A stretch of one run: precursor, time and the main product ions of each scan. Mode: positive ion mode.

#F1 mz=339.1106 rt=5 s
++ [10–30 %]: [105.0343	163.0747]
++++ [> 70 %]: [337.1043]

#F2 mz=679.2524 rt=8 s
+ [≤ 10 %]: [338.1088]
++ [10–30 %]: [366.1396]
+++ [30–70 %]: [337.1048]
++++ [> 70 %]: [365.1359]

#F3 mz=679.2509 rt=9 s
+ [≤ 10 %]: [338.1075]
++ [10–30 %]: [366.1392]
+++ [30–70 %]: [337.1036]
++++ [> 70 %]: [365.1356]

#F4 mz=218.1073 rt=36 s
++ [10–30 %]: [77.0413	95.0500	124.0735	160.9928]
+++ [30–70 %]: [121.0651	179.0024	197.0086	218.1069]
++++ [> 70 %]: [105.0358	215.0228]

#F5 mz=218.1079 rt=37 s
++ [10–30 %]: [77.0391	98.0263	121.0654	160.9903]
+++ [30–70 %]: [95.0506	179.0024	218.1064]
++++ [> 70 %]: [105.0370	197.0119	215.0220]

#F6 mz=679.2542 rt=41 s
+ [≤ 10 %]: [367.1422]
++ [10–30 %]: [338.1091	366.1384]
+++ [30–70 %]: [337.1049]
++++ [> 70 %]: [365.1355]

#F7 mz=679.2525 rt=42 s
+ [≤ 10 %]: [338.1063]
++ [10–30 %]: [366.1395]
+++ [30–70 %]: [337.1042]
++++ [> 70 %]: [365.1358]

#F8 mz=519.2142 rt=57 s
+ [≤ 10 %]: [138.0559	159.0909]
++ [10–30 %]: [146.0596	189.0735	205.0966	337.1042]
++++ [> 70 %]: [188.0703]

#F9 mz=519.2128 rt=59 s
+ [≤ 10 %]: [138.0539	144.0665	149.0593	159.0971	206.1006	338.1119]
++ [10–30 %]: [126.0547	146.0601	189.0732]
+++ [30–70 %]: [205.0963	337.1028]
++++ [> 70 %]: [188.0705]

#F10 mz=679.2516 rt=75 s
+ [≤ 10 %]: [338.1096]
++ [10–30 %]: [366.1410]
+++ [30–70 %]: [337.1041]
++++ [> 70 %]: [365.1365]

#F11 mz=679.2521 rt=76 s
++ [10–30 %]: [338.1084	366.1398]
+++ [30–70 %]: [337.1054]
++++ [> 70 %]: [365.1367]

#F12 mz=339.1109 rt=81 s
+ [≤ 10 %]: [191.0218	339.1140]
++ [10–30 %]: [105.0339	163.0759]
++++ [> 70 %]: [337.1052]

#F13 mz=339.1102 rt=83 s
+ [≤ 10 %]: [105.0341	183.1016]
++ [10–30 %]: [163.0761]
++++ [> 70 %]: [337.1055]

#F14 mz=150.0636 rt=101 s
+ [≤ 10 %]: [106.0453]
++ [10–30 %]: [77.0405	95.0495]
++++ [> 70 %]: [105.0347]

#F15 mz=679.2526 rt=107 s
++ [10–30 %]: [338.1088	366.1420]
+++ [30–70 %]: [337.1052]
++++ [> 70 %]: [365.1372]

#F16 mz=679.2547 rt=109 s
++ [10–30 %]: [338.1098	366.1408]
+++ [30–70 %]: [337.1055]
++++ [> 70 %]: [365.1377]

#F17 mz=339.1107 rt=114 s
+ [≤ 10 %]: [199.0241	217.0385	235.0520]
++ [10–30 %]: [105.0347	163.0763]
++++ [> 70 %]: [337.1060]

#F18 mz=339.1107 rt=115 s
+ [≤ 10 %]: [215.0173	217.0361	235.0460	339.1136]
++ [10–30 %]: [163.0760]
+++ [30–70 %]: [105.0340]
++++ [> 70 %]: [337.1067]

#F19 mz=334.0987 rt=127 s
++ [10–30 %]: [105.0337	150.0628]
++++ [> 70 %]: [149.0600]

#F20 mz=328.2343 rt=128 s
+ [≤ 10 %]: [89.0610	177.1128	177.1365	203.0587	215.0167	221.0709	235.1458	247.1428	253.1529	265.1581]
++ [10–30 %]: [133.0867	283.1685]
+++ [30–70 %]: [105.0341]
++++ [> 70 %]: [149.0603]

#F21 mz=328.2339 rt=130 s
+ [≤ 10 %]: [89.0601	133.0866	177.1388	203.0598	235.1443	247.1466	253.1616	284.1674	311.1613]
++ [10–30 %]: [221.0697	265.1549	283.1683]
+++ [30–70 %]: [105.0345]
++++ [> 70 %]: [149.0603]

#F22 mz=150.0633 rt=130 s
+ [≤ 10 %]: [106.0483]
++ [10–30 %]: [77.0392]
+++ [30–70 %]: [95.0505]
++++ [> 70 %]: [105.0354]

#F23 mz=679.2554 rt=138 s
+ [≤ 10 %]: [338.1111]
++ [10–30 %]: [366.1388]
+++ [30–70 %]: [337.1059]
++++ [> 70 %]: [365.1377]

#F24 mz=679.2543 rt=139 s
+ [≤ 10 %]: [338.1117]
++ [10–30 %]: [366.1407]
+++ [30–70 %]: [337.1070]
++++ [> 70 %]: [365.1383]

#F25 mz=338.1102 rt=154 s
+ [≤ 10 %]: [91.0557	93.0722	99.0544	103.0535	105.0340	149.0609	202.1063	220.1156]
++ [10–30 %]: [122.0695	201.1032	219.1120	338.1097]
++++ [> 70 %]: [121.0650]

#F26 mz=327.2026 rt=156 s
+ [≤ 10 %]: [87.0465	99.0436	107.0719	110.0735	149.0626	209.1309	219.1162	223.1464	240.1458	281.1484	325.1663]
++ [10–30 %]: [177.1141	193.1351	237.1245	263.1395	309.1855]
+++ [30–70 %]: [133.0865	221.1289	239.1412]
++++ [> 70 %]: [89.0613]

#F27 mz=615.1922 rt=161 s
++ [10–30 %]: [301.0753	338.1095]
++++ [> 70 %]: [337.1071]

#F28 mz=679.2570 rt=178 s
+ [≤ 10 %]: [367.1516]
++ [10–30 %]: [338.1094	366.1413]
+++ [30–70 %]: [337.1064]
++++ [> 70 %]: [365.1376]

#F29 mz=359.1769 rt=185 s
+ [≤ 10 %]: [106.0402	121.0649	137.0598	147.0824	149.0616	161.0626	189.0914	197.0502	218.0818	234.0791	343.1409	357.1868]
++ [10–30 %]: [164.0793	181.0512	199.0656	215.0631]
+++ [30–70 %]: [105.0341	217.0761	233.0712]
++++ [> 70 %]: [163.0765	235.0876]

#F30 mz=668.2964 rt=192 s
+ [≤ 10 %]: [91.0550	252.1238	324.1623	343.1773	360.1857	504.2269	622.0347	652.2903]
++ [10–30 %]: [210.1287	342.1725	668.2994]
+++ [30–70 %]: [651.2890]
++++ [> 70 %]: [650.2874]

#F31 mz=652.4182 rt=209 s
+ [≤ 10 %]: [635.3920]
++ [10–30 %]: [89.0611	133.0872	177.1135	338.1106]
++++ [> 70 %]: [337.1077]

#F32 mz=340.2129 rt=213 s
+ [≤ 10 %]: [73.0306	80.0563	123.0811	125.0958	135.0810	136.0749	151.0803	153.0556	177.1114	242.0837	263.0836	321.1765	321.2237	338.1688]
++ [10–30 %]: [89.0621	121.0665	133.0868	181.0503	267.1591	338.1125]
++++ [> 70 %]: [105.0348	163.0761]

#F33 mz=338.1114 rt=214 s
++ [10–30 %]: [73.0289	93.0717	109.0678	125.0560	133.0854	149.0590	151.0358	153.0561	163.0746	191.1062	201.1049	227.0645	263.0853	267.1638	285.0616	336.1888]
+++ [30–70 %]: [89.0610	105.0344	121.0658	245.0746	321.2220]
++++ [> 70 %]: [338.1104]

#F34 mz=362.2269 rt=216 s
+ [≤ 10 %]: [95.0508	102.0688	107.0708	171.1006	223.1444	245.0694	263.0877	360.1840	362.2220]
++ [10–30 %]: [73.0313	80.0561	106.0384	121.0663	125.0982	164.0799	177.1120	241.1600	343.2079]
+++ [30–70 %]: [133.0872]
++++ [> 70 %]: [89.0612	105.0345	163.0772]

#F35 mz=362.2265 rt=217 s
+ [≤ 10 %]: [58.0437	87.0458	135.0824	139.1102	167.0721	189.1155	213.1399	233.0985	245.0737	255.1152	301.1200	343.2068]
++ [10–30 %]: [73.0315	106.0386	121.0669	133.0879	164.0815	273.1262	345.1818]
+++ [30–70 %]: [89.0615]
++++ [> 70 %]: [105.0348	163.0769]

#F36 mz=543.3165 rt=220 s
+ [≤ 10 %]: [84.0807	149.0645	233.0800	245.0710	263.0820	283.1525	338.1127	382.3159	447.3542]
++ [10–30 %]: [446.3516	463.3576]
+++ [30–70 %]: [130.0875	337.1082	543.3163]
++++ [> 70 %]: [445.3481]

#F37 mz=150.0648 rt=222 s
+ [≤ 10 %]: [106.0398]
++ [10–30 %]: [77.0407	95.0507]
++++ [> 70 %]: [105.0364]

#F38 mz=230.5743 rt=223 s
+ [≤ 10 %]: [77.0409	95.0501	106.0391	150.0654	163.0305	216.0290]
++ [10–30 %]: [160.9934	179.0033]
+++ [30–70 %]: [149.0616	197.0143	215.0249]
++++ [> 70 %]: [105.0356]

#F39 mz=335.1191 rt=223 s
+ [≤ 10 %]: [106.0386	145.0185	216.0281	225.0670	231.0752	249.0459	286.0716]
++ [10–30 %]: [149.0614	160.9928	163.0295	179.0036	181.0401	207.0566]
+++ [30–70 %]: [197.0143	215.0250	267.0572	285.0678]
++++ [> 70 %]: [105.0352	230.0728]

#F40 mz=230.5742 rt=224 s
+ [≤ 10 %]: [77.0404	106.0385	150.0644	163.0297	198.0187	216.0288]
++ [10–30 %]: [95.0510	160.9932	179.0036]
+++ [30–70 %]: [149.0610	197.0141]
++++ [> 70 %]: [105.0354	215.0251]

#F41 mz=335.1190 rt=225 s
+ [≤ 10 %]: [106.0383	145.0189	160.9931	216.0290	225.0670	249.0461	286.0700]
++ [10–30 %]: [149.0614	163.0297	179.0036	181.0405	207.0561]
+++ [30–70 %]: [197.0143	215.0251	267.0569	285.0675]
++++ [> 70 %]: [105.0351	230.0726]

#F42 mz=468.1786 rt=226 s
++ [10–30 %]: [121.0291	177.0095	186.0639	195.0686	213.0698	215.0589	223.0763	228.0733	233.0807	249.0774	258.0861	261.1159	267.0569	273.0991	279.1408	282.1043	285.0654	353.1151	371.1211]
+++ [30–70 %]: [105.0355	267.0901]
++++ [> 70 %]: [363.1320]

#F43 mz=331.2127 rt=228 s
+ [≤ 10 %]: [227.1188	230.0746	329.1979]
++ [10–30 %]: [150.0651	255.1157]
+++ [30–70 %]: [105.0347]
++++ [> 70 %]: [149.0616	331.2124]

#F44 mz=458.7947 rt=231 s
+ [≤ 10 %]: [87.0457	105.0356	121.0659	124.0809	149.0606	197.0151	249.1135	285.0665	457.2826]
++ [10–30 %]: [89.0614	102.0700	133.0867	177.1124	215.0294	234.0847	251.1281	251.1632]
+++ [30–70 %]: [249.1500]
++++ [> 70 %]: [233.0809]

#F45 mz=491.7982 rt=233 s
+ [≤ 10 %]: [87.0459	102.0697	124.0815	218.1007	262.1227	281.1774	285.0645	303.1141	303.1405]
++ [10–30 %]: [144.0795	166.0929	215.0218	221.1392	233.0777	283.1522	301.0974	303.0397	469.2554	489.2734]
+++ [30–70 %]: [177.1124]
++++ [> 70 %]: [89.0609	133.0873]

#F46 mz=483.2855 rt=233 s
+ [≤ 10 %]: [73.0296	80.0556	131.0743	146.0970	185.0825	193.1241	221.1408	239.1552	335.2418	385.0508	481.2800]
++ [10–30 %]: [87.0448	102.0706	121.0654	124.0844	144.0796	177.1142	197.0136	215.0258	480.2634]
++++ [> 70 %]: [89.0615	133.0866]

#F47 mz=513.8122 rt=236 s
++ [10–30 %]: [80.0556	103.0399	124.0817	126.0236	127.0386	135.1196	137.0966	175.1521	221.1392	285.0631	303.1305	491.2670	511.3009]
+++ [30–70 %]: [89.0607	109.1022	144.0787	177.1136	193.1600	211.1705	233.0831	305.1406]
++++ [> 70 %]: [133.0866]

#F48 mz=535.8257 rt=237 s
+ [≤ 10 %]: [90.0654	124.0809	131.0717	155.1028	178.1166	188.1049	251.0827	277.0995	283.1765	323.1543	533.2397	534.3035]
++ [10–30 %]: [102.0699	144.0794	166.0918	221.1396	325.1273	347.1716	533.2987]
+++ [30–70 %]: [89.0611	177.1135]
++++ [> 70 %]: [133.0877]

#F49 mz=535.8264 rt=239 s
+ [≤ 10 %]: [73.0308	87.0455	178.1175	240.1146	259.0901	323.1865	534.2916]
++ [10–30 %]: [80.0569	102.0692	124.0849	144.0797	146.0955	155.1017	277.0973	333.0658	335.1883	533.3066]
+++ [30–70 %]: [177.1147	325.1325	337.1086]
++++ [> 70 %]: [89.0611	133.0872]

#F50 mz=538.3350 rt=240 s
+ [≤ 10 %]: [73.0296	111.0745	149.0601	178.1212	221.1387	325.1643	536.3046]
++ [10–30 %]: [80.0562	87.0460	124.0831	134.0904	230.0735	243.0936	261.1043	277.1028	325.1294	337.1068	535.2988]
+++ [30–70 %]: [102.0689	177.1140]
++++ [> 70 %]: [89.0617	133.0876]

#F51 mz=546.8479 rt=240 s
+ [≤ 10 %]: [89.0616	177.1137]
++ [10–30 %]: [133.0877	233.0806	338.1122]
++++ [> 70 %]: [337.1087]

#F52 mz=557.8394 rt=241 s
+ [≤ 10 %]: [337.1075	347.1480	389.1027	555.2540]
++ [10–30 %]: [87.0472	102.0699	124.0818	131.0713	134.0898	149.0612	155.0999	166.0922	221.1403	241.0796	347.1867	555.1959]
+++ [30–70 %]: [144.0792	259.0880	277.0976]
++++ [> 70 %]: [89.0615	133.0873	177.1153]

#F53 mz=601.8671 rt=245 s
+ [≤ 10 %]: [87.0456	131.0704	146.0984	175.0995	181.0521	283.1777	287.1541	409.0623]
++ [10–30 %]: [102.0688	124.0820	144.0782	155.1047	166.0923	221.1383	253.1381	289.1485	337.1057	365.1407	407.0656]
+++ [30–70 %]: [177.1143]
++++ [> 70 %]: [89.0616	133.0878]

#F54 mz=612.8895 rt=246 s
+ [≤ 10 %]: [80.0574	131.0711	281.1564	284.1778	299.1444	303.1265]
++ [10–30 %]: [87.0453	102.0705	107.0508	115.0414	124.0820	133.0501	144.0787	155.1012	166.0918	221.1419	283.1737	337.1104]
+++ [30–70 %]: [89.0615	177.1133	611.3417]
++++ [> 70 %]: [133.0875]

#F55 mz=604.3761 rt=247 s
+ [≤ 10 %]: [73.0302	87.0461	88.0479	148.0069	221.1404	287.1309	291.1563	293.1726	601.3344	601.8384]
++ [10–30 %]: [80.0556	124.0844	131.0710	146.0966	155.1017	289.1434	337.1122	365.1409]
+++ [30–70 %]: [89.0615	102.0692	177.1130]
++++ [> 70 %]: [133.0874]

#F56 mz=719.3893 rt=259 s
+ [≤ 10 %]: [138.0555	168.0692	205.0916	299.1418]
++ [10–30 %]: [186.0775]
+++ [30–70 %]: [126.0564]
++++ [> 70 %]: [204.0888]

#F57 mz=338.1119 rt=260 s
+ [≤ 10 %]: [123.0826	147.1196	149.0967	197.0140	285.0698	299.1440	320.1870]
++ [10–30 %]: [121.0667	215.0267]
+++ [30–70 %]: [335.1867	338.1129]
++++ [> 70 %]: [336.1920]

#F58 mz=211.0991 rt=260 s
+ [≤ 10 %]: [77.0400]
++ [10–30 %]: [95.0508]
+++ [30–70 %]: [149.0614]
++++ [> 70 %]: [105.0350]

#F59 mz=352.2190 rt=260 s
+ [≤ 10 %]: [105.0345	131.0861	257.1038	259.1249	260.2029	289.1986	291.1203	305.0750	350.2069]
++ [10–30 %]: [317.1967	333.2090	335.2119]
+++ [30–70 %]: [288.1996]
++++ [> 70 %]: [316.1946	334.2060	352.2197]

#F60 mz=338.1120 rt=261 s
++ [10–30 %]: [105.0357	105.0744	109.1068	121.0676	135.0839	167.0731	197.0129	231.0934	247.0868	285.0588	290.2181	336.1454]
+++ [30–70 %]: [215.0246	335.1861	338.1082]
++++ [> 70 %]: [336.1900]

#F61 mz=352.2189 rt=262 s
+ [≤ 10 %]: [105.0344	107.0876	149.0610	259.1226	289.2014	290.2061	305.0729	318.1983	335.2114	350.2092]
++ [10–30 %]: [291.1251	317.1987	333.2110]
+++ [30–70 %]: [288.1999	334.2065]
++++ [> 70 %]: [316.1945	352.2216]

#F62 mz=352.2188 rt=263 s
+ [≤ 10 %]: [79.0551	95.0525	109.0636	125.0980	135.0792	145.0657	159.1198	163.0780	271.0707	289.0685	289.2026	291.1270	316.1534	333.2041]
++ [10–30 %]: [149.0646	288.2045	317.1976	335.2141]
++++ [> 70 %]: [316.1942	334.2054	352.2199]

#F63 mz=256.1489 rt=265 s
+ [≤ 10 %]: [77.0418	95.0492	105.0732	106.0361	162.1156	197.0148	217.0751]
++ [10–30 %]: [85.0297	215.0238]
+++ [30–70 %]: [163.0781]
++++ [> 70 %]: [105.0350]

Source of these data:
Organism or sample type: Homo sapiens
Mass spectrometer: maXis
Preparation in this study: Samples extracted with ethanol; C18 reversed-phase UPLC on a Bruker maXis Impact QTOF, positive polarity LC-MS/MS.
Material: feces
Method: C18 RP-UPLC maXis Impact positive mode
Clinical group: healthy late preterm infant
Keywords: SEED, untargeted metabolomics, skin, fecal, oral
